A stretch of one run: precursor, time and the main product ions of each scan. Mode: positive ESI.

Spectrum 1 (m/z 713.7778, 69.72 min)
95.086;229
97.101;170
109.101;403
111.117;183
123.117;449
125.096;182
125.132;139
132.138;1733
133.142;705
137.132;194
149.132;131
151.147;179
580.638;600
581.642;3918
582.645;9999
695.734;441

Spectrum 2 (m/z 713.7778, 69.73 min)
580.826;1272
581.823;7885
582.742;9999
583.375;582
695.834;278

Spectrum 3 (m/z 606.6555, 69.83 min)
533.701;772
534.758;590
587.802;593
588.824;9999
589.751;1047

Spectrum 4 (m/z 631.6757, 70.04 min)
151.092;770
165.129;509
193.153;776
281.343;403
351.398;587
365.389;888
379.468;927
393.448;997
407.482;876
421.423;1234
435.502;1050
449.528;905
463.553;1274
477.535;1052
519.688;1122
533.646;803
547.745;1362
561.702;944
573.547;666
575.680;862
613.708;9999
614.536;964

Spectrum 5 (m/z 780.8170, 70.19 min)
392.427;1752
420.401;519
509.536;808
597.595;573
639.762;1200
692.935;982
697.940;856
708.975;562
711.963;613
715.938;1669
720.759;846
721.604;2572
722.591;1197
723.825;541
724.818;1101
727.899;1967
744.932;597
745.790;4634
748.752;531
762.794;9999
763.774;2426
764.969;455

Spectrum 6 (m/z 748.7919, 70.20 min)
95.086;190
97.101;129
99.080;105
109.101;229
111.116;126
123.117;241
125.000;102
184.073;9999
185.076;209
674.750;427
730.774;238

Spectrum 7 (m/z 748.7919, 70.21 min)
184.080;622
364.359;312
385.353;122
492.688;189
607.725;216
650.893;113
655.866;109
674.913;540
688.831;179
692.865;104
695.907;1061
712.945;421
713.875;9999
714.863;212
716.781;149
730.853;2517
731.847;3344
732.598;109

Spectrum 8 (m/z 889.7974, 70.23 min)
551.683;1378
559.649;1137
565.655;996
566.801;825
567.737;1061
568.668;789
577.500;962
590.784;1011
615.676;945
616.713;1047
617.763;1017
633.544;1347
829.961;2972
830.880;1368
831.950;848
833.899;1034
854.105;825
854.912;2615
871.289;2062
872.038;9999
872.924;9681
881.180;1029

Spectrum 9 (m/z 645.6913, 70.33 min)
165.146;933
309.339;882
323.352;838
337.378;930
351.371;1011
365.435;1293
379.449;1094
407.465;1267
435.512;1507
477.573;1104
491.594;1218
505.662;1465
519.709;1308
533.724;1014
547.689;1426
561.766;1450
575.809;1524
587.575;678
589.693;1414
627.112;635
627.775;9999
628.808;875

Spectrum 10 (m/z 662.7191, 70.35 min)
284.300;5722
340.382;9999
341.187;186
356.442;3019
368.353;176
564.756;144
602.706;210
604.731;141
606.579;235
620.841;150
626.867;237
627.824;309
630.703;135
632.127;142
644.180;405
644.831;2161
645.823;2877

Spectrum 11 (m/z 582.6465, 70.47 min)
563.908;9999
564.827;550

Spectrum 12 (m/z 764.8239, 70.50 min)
165.166;200
184.089;169
378.364;212
387.369;190
465.519;222
578.767;169
579.708;284
623.688;647
685.884;236
688.922;410
689.956;790
701.942;188
704.792;288
705.730;211
706.737;232
708.878;192
711.927;1476
718.889;193
729.006;640
729.878;3894
746.834;4489
747.867;9999

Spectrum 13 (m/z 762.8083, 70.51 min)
95.086;114
113.096;118
125.000;278
184.073;9999
185.077;1055
186.078;399
268.302;102

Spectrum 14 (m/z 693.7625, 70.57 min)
153.155;216
167.172;183
195.160;131
300.369;393
325.334;138
329.390;144
338.403;208
371.391;181
553.368;111
605.705;125
606.677;154
617.255;110
633.814;534
635.590;299
637.850;168
647.925;382
658.795;139
661.938;135
675.201;711
675.990;2446
676.853;9999
677.766;169

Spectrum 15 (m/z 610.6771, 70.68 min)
352.666;973
353.652;1348
355.343;249
592.002;9999
592.977;404

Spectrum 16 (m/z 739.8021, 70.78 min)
132.138;1872
296.331;1025
300.326;120
352.394;1031
356.389;112
590.661;759
608.670;9999
609.677;288

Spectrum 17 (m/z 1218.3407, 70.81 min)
296.331;160
297.335;123
352.393;191
353.397;117
591.662;165
592.666;113
608.670;5053
609.674;9999
610.677;5053

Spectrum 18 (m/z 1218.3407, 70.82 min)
591.815;117
608.882;5331
609.807;9999
610.731;4904
611.451;254

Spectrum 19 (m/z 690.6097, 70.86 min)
370.418;8409
371.387;5497
547.118;538
549.655;825
606.856;445
614.627;645
620.134;446
629.980;592
630.823;1112
631.815;760
632.721;1104
640.914;472
645.822;472
654.869;832
655.784;1144
658.795;457
660.030;610
662.064;536
662.882;651
671.806;2355
672.804;9070
673.728;9999

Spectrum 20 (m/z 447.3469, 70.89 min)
83.110;137
85.105;1197
99.087;1106
141.075;5781
149.032;486
166.995;123
286.719;145
287.984;320
289.154;9999
307.251;3308
389.285;121
428.493;107
429.432;456
431.247;1318

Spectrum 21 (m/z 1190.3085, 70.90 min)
296.331;424
297.335;251
324.361;171
352.393;245
353.398;222
562.625;164
563.635;173
580.639;4914
581.642;9745
582.645;4455
590.660;126
591.663;192
608.670;4741
609.674;9999
610.677;5380

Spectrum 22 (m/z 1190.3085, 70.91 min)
563.809;140
580.816;4775
581.782;9125
582.762;4685
583.681;172
608.853;4733
609.808;9999
610.815;5312

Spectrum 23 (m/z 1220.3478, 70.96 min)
296.331;132
297.335;239
298.338;124
353.397;187
354.400;103
591.662;168
592.667;237
593.671;105
608.670;1739
609.674;6659
610.677;9999
611.680;6689
612.684;1590

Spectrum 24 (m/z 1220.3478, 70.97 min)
608.834;1614
609.866;6645
610.829;9999
611.779;6528
612.785;1857

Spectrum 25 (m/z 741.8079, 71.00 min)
132.138;1869
133.142;608
296.331;467
297.335;642
298.338;213
352.394;352
353.397;650
354.401;297
591.663;253
592.667;671
608.671;469
609.674;3462
610.678;9999

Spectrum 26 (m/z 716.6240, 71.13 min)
244.303;173
257.230;120
369.364;4350
370.396;9999
371.385;5709
372.157;208
547.783;174
575.583;563
603.575;134
609.406;127
618.744;175
656.751;161
657.928;285
659.028;194
672.294;134
681.730;260
683.825;126
684.796;156
698.014;1072
698.941;1891
699.738;4423
700.706;134

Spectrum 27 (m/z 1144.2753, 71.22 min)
539.596;615
608.771;678
640.502;1810
668.526;575
863.207;1243
891.688;1673
892.659;2727
893.809;3696
961.128;881
979.279;579
1032.297;716
1033.039;558
1034.265;619
1047.052;555
1067.302;826
1085.512;3737
1087.351;886
1088.332;936
1101.628;1290
1113.276;751
1127.331;9999
1128.573;1263

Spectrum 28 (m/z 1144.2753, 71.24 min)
536.648;1065
608.905;1164
639.440;824
738.367;593
888.514;840
891.762;6794
892.696;5761
931.038;607
998.233;690
1012.320;647
1042.279;791
1056.394;607
1084.525;3123
1088.242;900
1098.534;1229
1102.341;746
1103.470;692
1112.289;626
1116.358;671
1126.312;9999
1127.178;2001
1128.922;684

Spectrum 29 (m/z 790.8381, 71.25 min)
95.085;363
97.101;342
109.101;324
111.117;299
123.117;557
124.999;188
137.133;223
169.902;141
184.073;9999
185.077;1376
186.078;468
491.521;164
628.734;118
649.515;240
716.801;626
751.392;126
772.826;259

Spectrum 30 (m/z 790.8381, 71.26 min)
184.113;247
491.751;116
591.544;107
605.662;1950
649.758;223
697.825;133
716.933;467
730.839;212
737.977;1002
755.894;9999
756.619;304
758.835;113
772.029;275
772.931;1518
773.908;2964

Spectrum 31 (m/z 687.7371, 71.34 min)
323.388;677
407.464;818
418.484;1001
431.184;918
432.236;1302
435.493;1011
477.552;1069
491.675;886
505.614;1056
519.600;1092
533.709;1312
547.675;1061
561.688;1301
575.649;873
589.723;1045
603.803;1410
617.825;1410
629.732;632
631.836;1318
660.876;1296
669.800;9999
670.719;1186

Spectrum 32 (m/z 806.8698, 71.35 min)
114.977;327
149.059;490
155.956;381
175.923;354
178.800;326
181.099;282
184.073;9999
185.865;319
186.078;406
217.124;474
403.317;361
437.142;1758
438.148;1011
575.409;342
605.638;364
640.675;1714
690.405;369
788.850;1183

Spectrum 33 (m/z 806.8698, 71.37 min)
184.105;523
437.298;570
438.263;590
507.604;338
640.859;1908
728.021;344
730.882;420
731.872;316
734.804;494
746.904;639
747.842;677
748.957;861
750.839;592
751.804;319
753.946;713
762.765;366
770.958;786
771.940;3356
772.896;340
775.028;591
788.935;9999
789.926;6928

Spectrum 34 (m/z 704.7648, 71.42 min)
184.093;573
284.320;3956
312.345;325
435.447;357
477.441;293
563.778;399
579.453;1389
606.893;494
644.703;756
645.584;368
646.639;870
648.927;292
660.784;360
662.865;263
668.886;659
669.922;1203
672.917;405
674.933;261
685.774;677
686.852;7783
687.838;9999
688.609;378

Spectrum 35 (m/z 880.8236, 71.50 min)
524.609;162
525.648;133
551.652;509
552.634;731
553.618;752
577.716;2464
578.693;7734
579.676;9999
580.675;7655
581.638;7206
582.259;335
593.719;128
605.696;1554
606.694;5541
607.669;7099
608.640;267
609.672;216
634.720;259
635.685;274
862.033;159
862.996;630
863.941;2225

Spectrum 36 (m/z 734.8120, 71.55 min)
153.142;105
167.123;104
169.093;172
181.094;115
183.191;183
184.046;316
195.195;121
197.180;128
211.236;132
300.319;113
367.255;268
650.902;101
699.840;123
716.038;1245
717.716;9999
718.580;278

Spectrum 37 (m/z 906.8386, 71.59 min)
549.602;243
550.611;553
551.621;498
577.642;1716
578.635;2727
579.636;2739
603.691;1276
604.703;4633
605.690;7270
606.674;8861
607.640;9999
608.675;418
631.685;393
632.698;1598
633.672;2534
634.724;630
635.679;756
660.746;587
661.730;1033
871.933;218
888.973;388
889.927;3689

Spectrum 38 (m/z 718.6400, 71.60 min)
284.348;279
308.317;243
340.340;389
351.159;1056
368.126;221
369.369;5258
370.390;9999
371.389;6591
372.406;150
394.480;246
521.790;316
577.668;1861
657.868;148
658.651;224
659.443;154
660.820;444
672.879;150
682.844;397
683.850;309
699.767;1178
700.778;2124
701.724;4060

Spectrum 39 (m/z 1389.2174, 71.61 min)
739.734;1749
753.873;1976
755.776;2684
762.838;1323
763.729;5604
764.791;1976
765.831;1922
766.956;2485
768.783;1333
779.706;3273
781.753;3714
785.770;1662
787.023;1813
793.721;1689
798.920;1402
1106.970;1954
1122.263;2323
1184.331;1325
1330.474;2804
1371.763;1692
1372.697;9999
1373.642;1743

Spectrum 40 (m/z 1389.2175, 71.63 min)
736.854;1516
738.750;2894
752.871;1682
754.692;2103
762.776;6942
764.834;5864
765.750;5962
766.877;3669
778.794;3433
781.695;1590
783.618;1769
784.913;5843
1029.230;2447
1324.255;3090
1329.481;3318
1330.326;1569
1331.615;2862
1353.631;2152
1357.433;2414
1370.798;5413
1371.491;9999
1372.456;5870

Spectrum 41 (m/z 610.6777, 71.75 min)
591.975;9999
592.939;685

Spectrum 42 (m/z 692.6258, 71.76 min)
167.167;147
325.344;274
338.420;363
370.389;1360
371.430;720
496.730;103
505.593;110
573.796;114
580.829;121
618.869;139
632.727;196
634.045;168
634.742;128
646.880;328
647.867;100
649.623;103
650.841;149
657.678;210
660.885;148
673.951;580
674.886;3078
675.838;9999

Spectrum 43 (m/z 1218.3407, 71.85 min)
296.331;1315
297.334;839
300.326;165
352.393;1089
353.397;876
354.400;206
590.660;424
591.663;853
592.667;355
608.669;5019
609.673;9999
610.677;4917

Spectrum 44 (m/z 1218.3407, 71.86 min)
591.759;100
608.799;4948
609.768;9999
610.736;4743
611.466;198

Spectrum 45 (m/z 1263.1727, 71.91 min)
610.653;920
624.599;849
626.979;939
636.677;1672
638.649;2513
639.625;3041
652.671;2404
653.668;5137
655.660;1006
680.807;2165
681.650;1617
1009.942;1969
1190.204;976
1204.286;4548
1220.430;830
1222.499;799
1228.586;1350
1229.530;1654
1233.938;1199
1234.774;1361
1246.311;9999
1247.407;2496

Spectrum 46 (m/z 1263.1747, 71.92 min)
610.624;721
624.716;1503
625.610;860
636.581;2316
637.404;700
638.745;4840
652.723;8763
653.745;932
654.633;970
680.722;5050
902.996;879
923.026;966
1007.143;814
1008.868;1968
1107.146;702
1175.487;834
1203.365;1934
1227.232;835
1233.021;2276
1233.795;1063
1245.358;9999
1246.237;1667

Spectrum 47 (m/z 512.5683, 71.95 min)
133.086;214
256.263;161
339.381;388
340.384;288
356.389;2020
357.392;9198
358.395;9999

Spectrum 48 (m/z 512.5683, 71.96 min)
357.435;8617
358.416;9999
359.286;180
494.414;251
495.400;535

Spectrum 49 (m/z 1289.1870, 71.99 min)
543.278;3415
638.721;3476
652.766;8834
653.834;2281
654.684;1544
678.749;4120
680.630;9999
681.705;4518
682.719;2850
706.583;1435
707.955;1598
709.193;1367
725.516;1806
907.766;3106
1089.887;3062
1215.698;1576
1228.922;2476
1229.631;1418
1231.297;2030
1245.445;1543
1271.478;8887
1272.401;3148

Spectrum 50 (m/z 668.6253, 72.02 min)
105.008;2891
106.902;4092
141.094;2739
231.077;3500
264.180;3492
283.265;7795
286.781;3709
311.296;9999
369.358;3455
370.354;3903

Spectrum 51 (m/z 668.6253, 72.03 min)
243.280;325
283.308;545
311.371;710
370.396;9999
371.375;7469
416.182;365
551.465;365
574.527;314
578.873;397
581.617;544
585.810;322
608.695;1293
609.715;791
610.637;1001
611.631;317
615.499;386
621.323;314
622.716;374
633.665;563
638.542;336
650.664;6012
651.722;2534

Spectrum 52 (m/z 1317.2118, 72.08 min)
605.747;787
666.798;787
678.803;903
680.676;9999
681.824;1478
682.759;1214
692.833;682
694.878;1559
706.783;2013
708.748;5898
711.901;1254
712.788;827
734.759;1953
736.803;4272
931.037;1047
1023.287;704
1147.488;765
1243.268;978
1281.387;1008
1298.588;1758
1299.500;7856
1300.409;1138

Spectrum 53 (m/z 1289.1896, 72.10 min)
638.757;977
639.676;388
652.674;853
654.789;403
664.804;721
666.737;987
679.911;649
680.702;9999
681.703;1417
682.857;524
694.746;854
708.831;2116
910.842;382
1230.772;595
1231.490;470
1233.324;412
1245.420;394
1247.330;495
1248.296;431
1255.390;622
1273.334;3789
1274.332;786

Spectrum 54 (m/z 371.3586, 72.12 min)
135.105;1121
148.091;1188
149.124;971
162.142;1634
190.235;973
204.250;1367
205.171;1194
216.217;1742
220.263;1036
230.203;1445
235.295;1186
244.288;2246
245.204;2571
248.275;1007
258.251;1427
259.231;2431
260.237;1942
261.259;1925
275.343;1893
288.347;1887
289.318;2278
355.128;9999

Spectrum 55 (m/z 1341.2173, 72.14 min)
340.347;1228
706.817;3794
734.916;2795
735.805;1726
736.843;5078
737.703;3025
738.767;3520
739.837;4453
764.807;1830
765.874;4218
766.762;1327
767.811;1261
935.230;1629
947.937;1507
959.027;1691
1070.446;1297
1096.601;1227
1282.287;1426
1303.352;1809
1306.540;1428
1309.587;1219
1324.571;9999

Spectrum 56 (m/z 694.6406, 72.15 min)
261.301;165
325.255;139
326.348;219
327.341;926
338.410;187
369.354;3711
370.371;9999
371.355;5390
410.406;196
426.486;156
566.804;300
597.732;173
618.351;255
635.547;140
636.605;312
637.819;168
641.681;165
659.793;152
675.951;526
676.865;1556
677.763;3650
678.478;181

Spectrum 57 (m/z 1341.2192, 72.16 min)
577.534;1713
638.938;1271
706.790;2395
708.772;1853
714.880;1577
734.881;3990
735.884;1674
736.811;8328
737.827;2595
739.009;2177
751.904;1130
764.881;4218
765.841;3724
766.763;2501
792.995;1932
981.151;1073
1015.114;1442
1257.510;1323
1281.411;1092
1283.404;1378
1323.522;9999
1324.434;1153

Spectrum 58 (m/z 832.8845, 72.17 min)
267.186;142
281.135;162
355.072;759
356.123;359
503.096;220
538.743;379
577.085;178
719.984;249
740.081;143
759.049;892
772.845;301
775.026;215
779.961;1189
787.085;203
797.053;830
797.988;9999
798.886;225
800.817;272
803.037;160
814.330;422
815.062;3044
815.986;3471

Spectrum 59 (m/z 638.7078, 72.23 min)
620.000;4696
620.968;291
638.708;9999

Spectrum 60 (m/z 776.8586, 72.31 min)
167.118;106
169.166;186
184.139;137
195.249;115
211.158;130
239.264;122
300.338;111
356.387;327
370.412;335
385.370;123
392.353;308
520.714;170
534.823;161
591.328;204
650.935;147
688.724;107
720.890;121
741.005;125
741.904;146
758.257;768
759.141;3050
759.967;9999

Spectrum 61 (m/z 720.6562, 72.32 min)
351.304;882
352.405;595
353.308;967
368.315;178
369.395;5146
370.390;9999
371.416;6694
398.467;170
579.706;297
590.652;491
659.850;218
660.814;186
661.723;225
662.638;260
674.905;246
677.755;179
684.714;190
685.793;345
688.916;190
701.885;706
702.811;2411
703.810;5873

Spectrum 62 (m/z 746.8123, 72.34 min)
184.089;1425
284.335;838
379.422;638
422.501;370
476.667;254
477.747;366
478.665;257
547.510;772
604.781;501
605.678;5593
648.891;505
686.847;559
687.676;237
688.808;620
710.956;581
711.968;1798
714.762;372
715.929;298
716.936;285
717.954;360
728.899;8022
729.920;9999

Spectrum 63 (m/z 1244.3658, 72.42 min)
296.331;1109
324.362;1129
328.358;166
352.394;2293
356.389;233
590.659;801
608.670;9789
618.690;812
636.701;9999

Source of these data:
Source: Homo sapiens
Acquired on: LTQ Orbitrap Velos
Method: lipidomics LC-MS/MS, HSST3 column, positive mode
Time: 12 h
Material: primary lung fibroblasts
Treatment: mock infection (control)
Title: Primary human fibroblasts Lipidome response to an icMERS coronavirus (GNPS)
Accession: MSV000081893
